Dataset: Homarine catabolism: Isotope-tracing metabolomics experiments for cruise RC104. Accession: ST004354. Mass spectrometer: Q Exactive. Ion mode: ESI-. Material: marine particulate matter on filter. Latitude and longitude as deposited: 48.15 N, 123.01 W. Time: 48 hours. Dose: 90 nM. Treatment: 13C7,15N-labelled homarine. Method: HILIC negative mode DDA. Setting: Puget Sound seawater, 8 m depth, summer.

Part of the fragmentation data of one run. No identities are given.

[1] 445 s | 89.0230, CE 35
minor | 57.9957, 71.0126, 87.0075
major | 89.0231

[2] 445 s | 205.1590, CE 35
minor | 59.9840, 123.9010, 125.8987, 166.0535, 189.1274
moderate | 56.9945
major | 205.1591

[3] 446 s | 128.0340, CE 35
minor | 79.9560, 82.0285, 92.1090, 94.0928, 96.0498
major | 128.0341

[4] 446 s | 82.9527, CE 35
minor | 66.9579
major | 82.9528

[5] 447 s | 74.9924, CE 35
minor | 59.9660
major | 74.9925

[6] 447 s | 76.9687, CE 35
minor | 59.9660, 59.9840
major | 76.9687

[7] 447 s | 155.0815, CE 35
minor | 93.9591
moderate | 78.9720, 79.9798, 155.0815
major | 92.0492

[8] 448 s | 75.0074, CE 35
minor | 59.0414, 73.0606
moderate | 59.9661, 69.9018, 72.9919, 73.0942
major | 75.0075

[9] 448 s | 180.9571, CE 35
minor | 61.9871, 78.9577, 80.9155, 96.9587, 180.9573
moderate | 158.9751
major | 74.9925, 140.9644

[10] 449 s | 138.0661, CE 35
moderate | 56.8298, 58.4421, 59.0637, 59.3896, 61.8076, 73.2517, 76.6953, 86.5006, 91.2776, 123.6602, 125.2737
major | 108.0202

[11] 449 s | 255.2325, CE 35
minor | 216.5597
major | 255.2326

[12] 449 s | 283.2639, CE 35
minor | 71.0125, 73.0282, 98.0234, 108.0807, 147.0914, 160.0758, 171.0919, 177.0661, 177.1024, 193.0977, 206.1057, 221.1291, 224.1166, 239.1400, 265.1194
moderate | 149.1074, 159.0919, 195.0767, 207.1134
major | 189.1026, 283.2640

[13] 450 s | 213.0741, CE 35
minor | 65.9684, 66.9647, 92.0493, 93.0526, 136.0427, 137.0461, 141.0004, 146.0964, 148.1122, 156.0114, 157.0152
moderate | 63.9612, 64.9690, 142.0039, 147.0997, 149.1154
major | 213.0778

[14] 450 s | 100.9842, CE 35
moderate | 51.9066, 61.9871, 62.0149, 66.0796, 73.0681, 74.9925
major | 56.9945, 58.0286, 60.9919

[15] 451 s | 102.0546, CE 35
minor | 64.9500, 70.1029, 74.9924, 75.9625
major | 61.9870, 73.0282, 102.0547

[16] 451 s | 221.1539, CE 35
minor | 59.0486, 71.0488, 78.9577, 79.9560, 96.9589, 97.0650, 121.9497, 131.1283, 159.1360, 164.0837, 164.9924, 183.8438, 207.1381, 219.0037
major | 221.1541

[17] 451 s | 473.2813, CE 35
minor | 82.1174, 106.9545, 203.2222, 266.7390, 344.8238, 373.4305, 401.8037, 457.2506
moderate | 205.1596
major | 473.2823

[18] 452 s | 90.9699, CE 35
minor | 58.0573, 59.9660, 64.0181, 65.0132, 67.0946, 69.9804, 72.9920
moderate | 50.0023, 59.0126, 75.9609
major | 74.9895, 90.9701

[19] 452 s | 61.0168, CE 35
major | 60.9918

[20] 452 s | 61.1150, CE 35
major | 60.9918

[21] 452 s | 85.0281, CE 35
major | 68.9550, 85.0281

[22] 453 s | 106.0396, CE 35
minor | 79.0288
moderate | 59.9952, 64.0180, 65.0132
major | 106.0397

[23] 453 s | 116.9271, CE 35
minor | 71.0489, 73.0282, 76.0066, 90.0085, 96.1013, 98.9363
moderate | 99.9245
major | 116.9273

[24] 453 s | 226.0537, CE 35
minor | 63.9612, 164.9693, 168.0958, 187.8298, 194.9066, 208.1696
moderate | 61.9871, 92.0493
major | 57.0333, 141.0005, 156.0114, 226.0537

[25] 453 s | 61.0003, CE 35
major | 60.9918

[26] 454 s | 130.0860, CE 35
minor | 65.0132, 65.8945, 89.0130, 101.0826, 120.0895
major | 130.0861

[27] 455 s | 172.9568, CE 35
minor | 76.9687, 132.0555, 132.9832
moderate | 90.9701
major | 154.9463, 172.9570

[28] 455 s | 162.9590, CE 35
minor | 59.0125, 61.9871, 80.9155, 82.0398, 101.0230, 108.0917, 118.9912, 133.9145, 135.0440
moderate | 121.0507, 136.0505, 162.9592
major | 56.9945, 122.9664, 140.9770

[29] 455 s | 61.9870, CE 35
moderate | 61.9951
major | 61.9871

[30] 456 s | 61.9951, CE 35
moderate | 61.9951
major | 61.9871
